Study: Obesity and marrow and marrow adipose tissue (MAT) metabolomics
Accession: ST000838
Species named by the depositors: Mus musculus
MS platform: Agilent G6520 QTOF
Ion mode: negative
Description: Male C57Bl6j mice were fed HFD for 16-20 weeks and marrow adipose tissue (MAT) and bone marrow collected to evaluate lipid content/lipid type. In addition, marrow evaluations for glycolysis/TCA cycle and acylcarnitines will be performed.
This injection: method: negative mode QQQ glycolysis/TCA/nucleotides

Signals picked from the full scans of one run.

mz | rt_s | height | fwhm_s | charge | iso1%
432.267 | 1653 | 3.7e2 | 16 | - | -
195.811 | 1654 | 8.3e2 | 85 | - | -
418.232 | 1654 | 6.1e2 | 15 | - | -
259.923 | 1656 | 6.7e2 | 27 | - | -
276.931 | 1656 | 5.1e2 | 26 | - | -
294.889 | 1657 | 8.9e2 | 20 | - | -
472.247 | 1657 | 6.1e2 | 8 | - | -
419.216 | 1657 | 5.6e2 | 15 | - | -
269.248 | 1657 | 5.3e2 | 19 | - | -
130.993 | 1657 | 5.0e2 | 59 | - | -
430.977 | 1657 | 4.6e2 | 11 | - | -
458.225 | 1657 | 4.6e2 | 32 | - | -
341.033 | 1657 | 4.5e2 | 8 | - | -
394.978 | 1657 | 2.8e2 | 5 | - | -
530.316 | 1658 | 7.9e2 | 8 | - | -
235.921 | 1658 | 5.4e2 | 29 | - | -
475.284 | 1658 | 5.0e2 | 12 | - | -
430.834 | 1658 | 4.1e2 | 20 | - | -
528.298 | 1658 | 4.1e2 | 10 | - | -
435.280 | 1658 | 3.8e2 | 6 | - | -
697.352 | 1658 | 3.7e2 | 9 | - | -
250.935 | 1658 | 2.7e2 | 7 | - | -
527.282 | 1659 | 3.9e2 | 12 | - | -
531.313 | 1660 | 5.3e2 | 9 | - | -
119.033 | 1660 | 4.8e2 | 8 | - | -
435.287 | 1660 | 3.8e2 | 15 | - | -
177.042 | 1660 | 3.3e2 | 11 | - | -
486.254 | 1661 | 4.6e2 | 5 | - | -
635.354 | 1662 | 7.5e2 | 22 | - | -
517.280 | 1662 | 7.3e2 | 37 | - | -
579.332 | 1662 | 4.7e2 | 22 | - | -
408.288 | 1662 | 4.2e2 | 7 | - | -
465.265 | 1662 | 3.0e2 | 10 | - | -
671.333 | 1663 | 6.2e2 | 18 | - | -
447.267 | 1663 | 5.0e2 | 9 | - | -
472.253 | 1664 | 7.6e2 | 24 | - | -
637.340 | 1664 | 5.5e2 | 24 | - | -
309.102 | 1664 | 5.2e2 | 11 | - | -
214.914 | 1664 | 5.0e2 | 9 | - | -
332.915 | 1664 | 4.9e2 | 12 | - | -
180.991 | 1664 | 4.7e2 | 13 | - | -
661.375 | 1664 | 3.8e2 | 20 | - | -
314.906 | 1665 | 6.2e2 | 11 | - | -
491.267 | 1665 | 5.4e2 | 19 | - | -
332.921 | 1665 | 5.1e2 | 9 | - | -
664.336 | 1665 | 3.5e2 | 11 | - | -
341.034 | 1666 | 7.3e2 | 13 | - | -
430.975 | 1666 | 6.5e2 | 7 | - | -
516.285 | 1666 | 5.4e2 | 24 | - | -
272.887 | 1666 | 5.1e2 | 15 | - | -
250.980 | 1666 | 5.0e2 | 14 | - | -
531.307 | 1666 | 4.9e2 | 19 | - | -
330.979 | 1667 | 8.2e2 | 13 | - | -
297.153 | 1667 | 6.7e2 | 40 | - | -
257.925 | 1667 | 6.3e2 | 14 | - | -
261.057 | 1667 | 5.6e2 | 34 | - | -
241.220 | 1667 | 4.8e2 | 10 | - | -
519.282 | 1667 | 4.5e2 | 11 | - | -
663.335 | 1667 | 4.3e2 | 9 | - | -
280.985 | 1668 | 8.9e2 | 10 | - | -
290.908 | 1668 | 7.9e2 | 18 | - | -
502.269 | 1668 | 6.3e2 | 14 | - | -
279.236 | 1668 | 6.1e2 | 21 | - | -
401.197 | 1668 | 4.1e2 | 8 | - | -
269.248 | 1668 | 4.1e2 | 17 | - | -
156.945 | 1668 | 4.0e2 | 21 | - | -
331.099 | 1668 | 3.4e2 | 5 | - | -
199.805 | 1669 | 7.7e2 | 54 | - | -
663.343 | 1669 | 6.7e2 | 74 | - | -
434.301 | 1669 | 6.6e2 | 21 | - | -
445.244 | 1669 | 6.0e2 | 13 | - | -
395.870 | 1669 | 5.0e2 | 29 | - | -
532.317 | 1669 | 5.0e2 | 19 | - | -
248.043 | 1669 | 3.7e2 | 9 | - | -
198.955 | 1670 | 8.4e2 | 30 | - | -
279.232 | 1670 | 7.7e2 | 31 | - | -
397.862 | 1670 | 7.0e2 | 4 | - | -
474.261 | 1670 | 5.9e2 | 12 | - | -
534.814 | 1670 | 5.5e2 | 24 | - | -
194.907 | 1670 | 4.8e2 | 8 | - | -
119.030 | 1670 | 4.8e2 | 11 | - | -
390.257 | 1670 | 4.4e2 | 9 | - | -
155.947 | 1670 | 4.1e2 | 25 | - | -
681.351 | 1670 | 2.9e2 | 8 | - | -
380.981 | 1671 | 7.3e2 | 9 | - | -
233.061 | 1671 | 5.9e2 | 33 | - | -
419.211 | 1671 | 4.9e2 | 8 | - | -
546.318 | 1671 | 4.2e2 | 18 | - | -
505.286 | 1672 | 8.4e2 | 31 | - | -
442.868 | 1672 | 7.6e2 | 56 | - | -
502.260 | 1672 | 5.5e2 | 8 | - | -
636.361 | 1672 | 3.5e2 | 9 | - | -
274.054 | 1673 | 6.8e2 | 21 | - | -
290.905 | 1673 | 6.7e2 | 8 | - | -
530.320 | 1673 | 6.7e2 | 25 | - | -
339.201 | 1673 | 3.8e2 | 4 | - | -
208.071 | 1673 | 2.9e2 | 7 | - | -
59.013 | 1674 | 4.7e2 | 7 | - | -
430.835 | 1674 | 4.3e2 | 8 | - | -
485.276 | 1674 | 3.9e2 | 8 | - | -
727.358 | 1675 | 4.5e2 | 52 | - | -
235.925 | 1675 | 4.4e2 | 9 | - | -
505.275 | 1676 | 6.5e2 | 11 | - | -
605.342 | 1676 | 3.5e2 | 5 | - | -
198.952 | 1677 | 8.4e2 | 7 | - | -
314.906 | 1677 | 7.8e2 | 37 | - | -
330.981 | 1677 | 7.0e2 | 9 | - | -
367.887 | 1677 | 5.0e2 | 29 | - | -
418.234 | 1677 | 4.9e2 | 4 | - | -
347.086 | 1677 | 2.9e2 | 10 | - | -
339.034 | 1678 | 7.0e2 | 17 | - | -
313.903 | 1678 | 4.4e2 | 5 | - | -
316.063 | 1678 | 3.7e2 | 14 | - | -
671.340 | 1679 | 5.8e2 | 11 | - | -
499.282 | 1679 | 5.2e2 | 22 | - | -
449.291 | 1679 | 4.8e2 | 14 | - | -
477.271 | 1679 | 4.3e2 | 7 | - | -
329.092 | 1679 | 4.3e2 | 12 | - | -
579.323 | 1679 | 3.9e2 | 7 | - | -
408.286 | 1679 | 3.8e2 | 7 | - | -
664.332 | 1679 | 3.8e2 | 16 | - | -
341.033 | 1680 | 3.9e2 | 7 | - | -
444.976 | 1680 | 3.1e2 | 8 | - | -
330.975 | 1681 | 7.0e2 | 14 | - | -
500.271 | 1681 | 5.7e2 | 7 | - | -
372.871 | 1682 | 6.2e2 | 20 | - | -
332.920 | 1682 | 4.5e2 | 12 | - | -
294.891 | 1683 | 8.5e2 | 17 | - | -
180.988 | 1683 | 4.2e2 | 11 | - | -
499.271 | 1685 | 5.5e2 | 10 | - | -
358.157 | 1685 | 4.8e2 | 11 | - | -
289.912 | 1686 | 8.6e2 | 13 | - | -
325.187 | 1686 | 8.2e2 | 12 | - | -
194.908 | 1686 | 7.1e2 | 16 | - | -
440.874 | 1686 | 4.8e2 | 26 | - | -
665.336 | 1686 | 3.0e2 | 10 | - | -
260.920 | 1687 | 4.8e2 | 26 | - | -
314.910 | 1688 | 7.4e2 | 10 | - | -
531.299 | 1688 | 4.9e2 | 18 | - | -
456.833 | 1689 | 4.3e2 | 31 | - | -
532.308 | 1689 | 3.5e2 | 8 | - | -
505.277 | 1690 | 5.2e2 | 15 | - | -
276.932 | 1690 | 4.9e2 | 10 | - | -
697.345 | 1690 | 4.5e2 | 25 | - | -
545.291 | 1690 | 4.2e2 | 14 | - | -
534.809 | 1691 | 6.5e2 | 25 | - | -
395.868 | 1691 | 6.4e2 | 20 | - | -
330.978 | 1691 | 6.0e2 | 13 | - | -
505.285 | 1691 | 5.5e2 | 6 | - | -
294.893 | 1692 | 8.0e2 | 8 | - | -
397.870 | 1692 | 7.1e2 | 7 | - | -
490.284 | 1692 | 6.0e2 | 15 | - | -
269.245 | 1692 | 3.8e2 | 11 | - | -
502.261 | 1693 | 5.5e2 | 30 | - | -
235.923 | 1693 | 5.3e2 | 19 | - | -
517.274 | 1693 | 5.2e2 | 6 | - | -
155.948 | 1693 | 5.0e2 | 20 | - | -
329.094 | 1694 | 4.4e2 | 8 | - | -
474.253 | 1694 | 4.3e2 | 8 | - | -
176.044 | 1695 | 7.2e2 | 28 | - | -
472.247 | 1695 | 6.7e2 | 40 | - | -
354.856 | 1695 | 3.5e2 | 8 | - | -
380.978 | 1696 | 7.3e2 | 16 | - | -
446.237 | 1696 | 6.7e2 | 41 | - | -
233.061 | 1696 | 5.3e2 | 24 | - | -
490.807 | 1696 | 3.7e2 | 16 | - | -
248.048 | 1696 | 3.5e2 | 12 | - | -
517.282 | 1697 | 7.4e2 | 26 | - | -
402.997 | 1697 | 6.5e2 | 22 | - | -
671.334 | 1697 | 4.7e2 | 90 | - | -
388.134 | 1697 | 4.4e2 | 5 | - | -
432.266 | 1697 | 3.5e2 | 6 | - | -
591.335 | 1697 | 3.5e2 | 15 | - | -
480.972 | 1697 | 2.8e2 | 11 | - | -
397.866 | 1698 | 6.2e2 | 10 | - | -
430.838 | 1698 | 5.6e2 | 14 | - | -
297.155 | 1698 | 5.3e2 | 8 | - | -
485.269 | 1698 | 5.1e2 | 15 | - | -
516.291 | 1698 | 4.5e2 | 18 | - | -
504.300 | 1699 | 6.8e2 | 20 | - | -
259.924 | 1699 | 5.8e2 | 19 | - | -
341.034 | 1699 | 5.3e2 | 16 | - | -
253.221 | 1699 | 5.0e2 | 13 | - | -
339.036 | 1700 | 7.8e2 | 11 | - | -
325.183 | 1701 | 8.1e2 | 15 | - | -
490.278 | 1701 | 6.8e2 | 10 | - | -
253.019 | 1701 | 5.5e2 | 18 | - | -
456.830 | 1701 | 4.8e2 | 25 | - | -
491.270 | 1701 | 4.4e2 | 27 | - | -
332.916 | 1701 | 4.1e2 | 13 | - | -
514.294 | 1701 | 3.6e2 | 10 | - | -
304.061 | 1701 | 3.6e2 | 6 | - | -
729.363 | 1701 | 3.4e2 | 11 | - | -
230.990 | 1701 | 6.6e2 | 12 | - | -
530.315 | 1701 | 6.3e2 | 43 | - | -
261.057 | 1701 | 6.3e2 | 11 | - | -
444.863 | 1701 | 5.0e2 | 33 | - | -
727.366 | 1701 | 4.1e2 | 30 | - | -
673.336 | 1701 | 3.9e2 | 15 | - | -
347.092 | 1701 | 3.4e2 | 7 | - | -
257.928 | 1702 | 7.5e2 | 80 | - | -
313.908 | 1702 | 6.5e2 | 31 | - | -
430.973 | 1702 | 5.7e2 | 28 | - | -
449.292 | 1702 | 4.2e2 | 13 | - | -
347.088 | 1702 | 3.8e2 | 17 | - | -
309.100 | 1702 | 3.0e2 | 8 | - | -
293.178 | 1703 | 4.5e2 | 16 | - | -
282.254 | 1703 | 4.2e2 | 7 | - | -
297.152 | 1703 | 4.0e2 | 11 | - | -
664.333 | 1703 | 3.7e2 | 14 | - | -
458.226 | 1704 | 3.6e2 | 9 | - | -
371.874 | 1705 | 5.3e2 | 9 | - | -
532.318 | 1705 | 5.2e2 | 7 | - | -
504.293 | 1706 | 6.7e2 | 12 | - | -
241.215 | 1706 | 4.6e2 | 8 | - | -
471.259 | 1706 | 3.4e2 | 11 | - | -
579.333 | 1706 | 3.0e2 | 8 | - | -
119.035 | 1707 | 6.0e2 | 15 | - | -
345.090 | 1708 | 8.4e2 | 47 | - | -
464.264 | 1708 | 3.4e2 | 5 | - | -
59.015 | 1709 | 4.6e2 | 11 | - | -
485.270 | 1709 | 4.0e2 | 11 | - | -
663.349 | 1709 | 3.2e2 | 7 | - | -
445.234 | 1711 | 4.6e2 | 13 | - | -
444.864 | 1711 | 3.7e2 | 10 | - | -
446.246 | 1713 | 4.3e2 | 8 | - | -
260.920 | 1713 | 4.2e2 | 26 | - | -
367.891 | 1713 | 3.0e2 | 7 | - | -
327.020 | 1714 | 8.5e2 | 6 | - | -
637.330 | 1714 | 5.7e2 | 18 | - | -
514.293 | 1714 | 3.4e2 | 7 | - | -
155.946 | 1714 | 3.4e2 | 11 | - | -
293.181 | 1715 | 4.6e2 | 5 | - | -
444.241 | 1716 | 8.2e2 | 88 | - | -
490.285 | 1716 | 6.9e2 | 14 | - | -
326.022 | 1716 | 4.1e2 | 23 | - | -
316.064 | 1716 | 4.0e2 | 27 | - | -
513.296 | 1717 | 7.9e2 | 77 | - | -
325.186 | 1717 | 7.5e2 | 6 | - | -
397.864 | 1717 | 6.6e2 | 13 | - | -
531.301 | 1717 | 4.4e2 | 30 | - | -
314.910 | 1718 | 6.4e2 | 11 | - | -
472.254 | 1718 | 5.6e2 | 8 | - | -
527.279 | 1718 | 4.3e2 | 22 | - | -
449.290 | 1718 | 4.3e2 | 17 | - | -
388.133 | 1718 | 3.9e2 | 9 | - | -
480.973 | 1718 | 3.6e2 | 12 | - | -
727.356 | 1718 | 3.4e2 | 18 | - | -
339.037 | 1719 | 7.4e2 | 26 | - | -
499.282 | 1719 | 6.4e2 | 39 | - | -
402.992 | 1719 | 5.0e2 | 8 | - | -
505.273 | 1719 | 4.9e2 | 19 | - | -
339.033 | 1720 | 8.7e2 | 45 | - | -
176.046 | 1720 | 7.2e2 | 19 | - | -
248.043 | 1720 | 4.9e2 | 9 | - | -
332.914 | 1720 | 4.2e2 | 23 | - | -
293.177 | 1720 | 4.2e2 | 16 | - | -
358.158 | 1720 | 4.2e2 | 10 | - | -
404.992 | 1720 | 3.4e2 | 12 | - | -
407.278 | 1721 | 6.3e2 | 22 | - | -
367.885 | 1721 | 4.4e2 | 32 | - | -
341.035 | 1721 | 3.4e2 | 6 | - | -
460.239 | 1721 | 3.0e2 | 11 | - | -
517.281 | 1722 | 6.6e2 | 17 | - | -
473.267 | 1722 | 6.4e2 | 14 | - | -
297.153 | 1722 | 4.4e2 | 13 | - | -
490.803 | 1722 | 4.1e2 | 21 | - | -
269.248 | 1722 | 3.8e2 | 11 | - | -
214.914 | 1722 | 3.6e2 | 19 | - | -
661.373 | 1722 | 3.4e2 | 5 | - | -
697.347 | 1723 | 3.3e2 | 14 | - | -
259.920 | 1725 | 4.3e2 | 14 | - | -
470.251 | 1726 | 7.9e2 | 8 | - | -
472.247 | 1726 | 5.7e2 | 9 | - | -
371.869 | 1727 | 6.8e2 | 47 | - | -
253.217 | 1727 | 6.5e2 | 25 | - | -
398.865 | 1727 | 4.3e2 | 11 | - | -
529.280 | 1727 | 3.9e2 | 5 | - | -
456.833 | 1727 | 3.8e2 | 11 | - | -
257.927 | 1728 | 7.7e2 | 22 | - | -
326.023 | 1728 | 6.4e2 | 13 | - | -
119.034 | 1729 | 7.5e2 | 21 | - | -
502.267 | 1729 | 5.8e2 | 14 | - | -
504.293 | 1729 | 5.1e2 | 21 | - | -
274.055 | 1730 | 5.3e2 | 9 | - | -
347.084 | 1730 | 3.0e2 | 7 | - | -
433.292 | 1731 | 7.6e2 | 6 | - | -
446.242 | 1732 | 4.8e2 | 13 | - | -
543.298 | 1732 | 3.5e2 | 16 | - | -
532.311 | 1732 | 2.9e2 | 11 | - | -
330.979 | 1733 | 5.9e2 | 36 | - | -
372.871 | 1733 | 5.2e2 | 18 | - | -
276.933 | 1734 | 3.9e2 | 23 | - | -
367.891 | 1735 | 4.5e2 | 10 | - | -
673.336 | 1735 | 4.0e2 | 10 | - | -
338.898 | 1736 | 6.9e2 | 84 | - | -
502.262 | 1736 | 5.0e2 | 20 | - | -
313.909 | 1736 | 4.7e2 | 22 | - | -
430.979 | 1736 | 4.5e2 | 7 | - | -
430.970 | 1737 | 4.7e2 | 10 | - | -
272.883 | 1737 | 4.3e2 | 22 | - | -
173.958 | 1738 | 8.7e2 | 17 | - | -
477.269 | 1738 | 3.3e2 | 22 | - | -
490.281 | 1739 | 6.8e2 | 18 | - | -
440.874 | 1739 | 5.2e2 | 26 | - | -
663.351 | 1739 | 5.2e2 | 9 | - | -
499.284 | 1739 | 4.8e2 | 10 | - | -
274.051 | 1740 | 8.2e2 | 72 | - | -
335.902 | 1740 | 7.1e2 | 100 | - | -
407.280 | 1740 | 5.5e2 | 45 | - | -
472.246 | 1740 | 5.4e2 | 10 | - | -
534.812 | 1740 | 4.6e2 | 15 | - | -
673.346 | 1740 | 3.5e2 | 5 | - | -
198.955 | 1741 | 7.6e2 | 25 | - | -
253.020 | 1741 | 5.5e2 | 45 | - | -
430.840 | 1741 | 4.7e2 | 11 | - | -
294.890 | 1742 | 8.5e2 | 55 | - | -
515.284 | 1742 | 7.3e2 | 32 | - | -
635.358 | 1742 | 6.3e2 | 44 | - | -
227.204 | 1742 | 5.0e2 | 8 | - | -
505.282 | 1742 | 4.6e2 | 11 | - | -
398.861 | 1742 | 4.2e2 | 34 | - | -
316.062 | 1742 | 3.9e2 | 22 | - | -
272.888 | 1742 | 3.8e2 | 9 | - | -
368.886 | 1742 | 3.4e2 | 13 | - | -
449.288 | 1742 | 2.9e2 | 8 | - | -
530.322 | 1743 | 7.3e2 | 8 | - | -
199.803 | 1743 | 4.8e2 | 27 | - | -
578.819 | 1743 | 2.9e2 | 13 | - | -
249.976 | 1744 | 6.9e2 | 22 | - | -
490.273 | 1744 | 6.2e2 | 8 | - | -
397.866 | 1745 | 6.1e2 | 37 | - | -
329.097 | 1745 | 5.9e2 | 8 | - | -
176.045 | 1745 | 4.9e2 | 12 | - | -
697.348 | 1745 | 3.8e2 | 11 | - | -
433.297 | 1746 | 8.3e2 | 24 | - | -
130.992 | 1746 | 5.7e2 | 70 | - | -
663.338 | 1746 | 5.1e2 | 9 | - | -
367.884 | 1746 | 4.6e2 | 12 | - | -
491.271 | 1746 | 4.3e2 | 13 | - | -
195.810 | 1747 | 8.6e2 | 51 | - | -
293.179 | 1747 | 4.6e2 | 17 | - | -
331.094 | 1747 | 3.9e2 | 9 | - | -
194.906 | 1748 | 8.0e2 | 47 | - | -
227.202 | 1748 | 6.8e2 | 7 | - | -
269.248 | 1748 | 3.7e2 | 6 | - | -
380.908 | 1748 | 3.1e2 | 8 | - | -
289.097 | 1749 | 3.6e2 | 9 | - | -
356.995 | 1749 | 3.2e2 | 10 | - | -
256.235 | 1750 | 8.9e2 | 10 | - | -
280.985 | 1750 | 5.7e2 | 35 | - | -
290.908 | 1751 | 8.5e2 | 19 | - | -
474.844 | 1751 | 7.5e2 | 24 | - | -
156.944 | 1751 | 4.8e2 | 9 | - | -
446.235 | 1751 | 4.6e2 | 14 | - | -
419.216 | 1751 | 3.9e2 | 5 | - | -
458.226 | 1751 | 3.7e2 | 10 | - | -
59.014 | 1752 | 5.9e2 | 9 | - | -
136.892 | 1752 | 4.3e2 | 15 | - | -
697.348 | 1752 | 3.4e2 | 9 | - | -
294.889 | 1753 | 8.1e2 | 47 | - | -
348.872 | 1753 | 6.0e2 | 18 | - | -
372.867 | 1753 | 5.7e2 | 80 | - | -
534.808 | 1753 | 4.9e2 | 29 | - | -
499.279 | 1753 | 4.4e2 | 20 | - | -
272.885 | 1753 | 4.3e2 | 8 | - | -
456.830 | 1753 | 4.0e2 | 20 | - | -
119.030 | 1754 | 4.5e2 | 19 | - | -
155.945 | 1754 | 4.0e2 | 22 | - | -
347.089 | 1754 | 3.9e2 | 13 | - | -
532.307 | 1754 | 3.7e2 | 9 | - | -
330.980 | 1755 | 7.1e2 | 24 | - | -
397.863 | 1755 | 6.4e2 | 22 | - | -
472.252 | 1755 | 4.9e2 | 12 | - | -
314.906 | 1756 | 8.1e2 | 72 | - | -
433.292 | 1756 | 7.8e2 | 15 | - | -
241.217 | 1756 | 7.1e2 | 53 | - | -
486.251 | 1756 | 5.2e2 | 6 | - | -
259.921 | 1757 | 5.6e2 | 38 | - | -
164.837 | 1757 | 4.4e2 | 11 | - | -
637.331 | 1757 | 3.7e2 | 7 | - | -
199.806 | 1758 | 5.3e2 | 6 | - | -
673.335 | 1758 | 4.5e2 | 10 | - | -
531.295 | 1758 | 4.4e2 | 33 | - | -
444.864 | 1758 | 4.0e2 | 35 | - | -
329.088 | 1759 | 5.0e2 | 7 | - | -
332.914 | 1759 | 3.7e2 | 13 | - | -
230.917 | 1759 | 2.7e2 | 7 | - | -
289.907 | 1760 | 8.8e2 | 8 | - | -
257.929 | 1760 | 6.8e2 | 31 | - | -
462.269 | 1760 | 6.7e2 | 21 | - | -
297.155 | 1760 | 6.3e2 | 29 | - | -
280.982 | 1760 | 6.2e2 | 11 | - | -
530.308 | 1760 | 6.1e2 | 8 | - | -
173.956 | 1761 | 8.1e2 | 16 | - | -
515.288 | 1761 | 7.5e2 | 11 | - | -
430.975 | 1761 | 6.8e2 | 8 | - | -
136.936 | 1761 | 4.8e2 | 27 | - | -
293.178 | 1761 | 4.2e2 | 8 | - | -
727.354 | 1761 | 4.1e2 | 13 | - | -
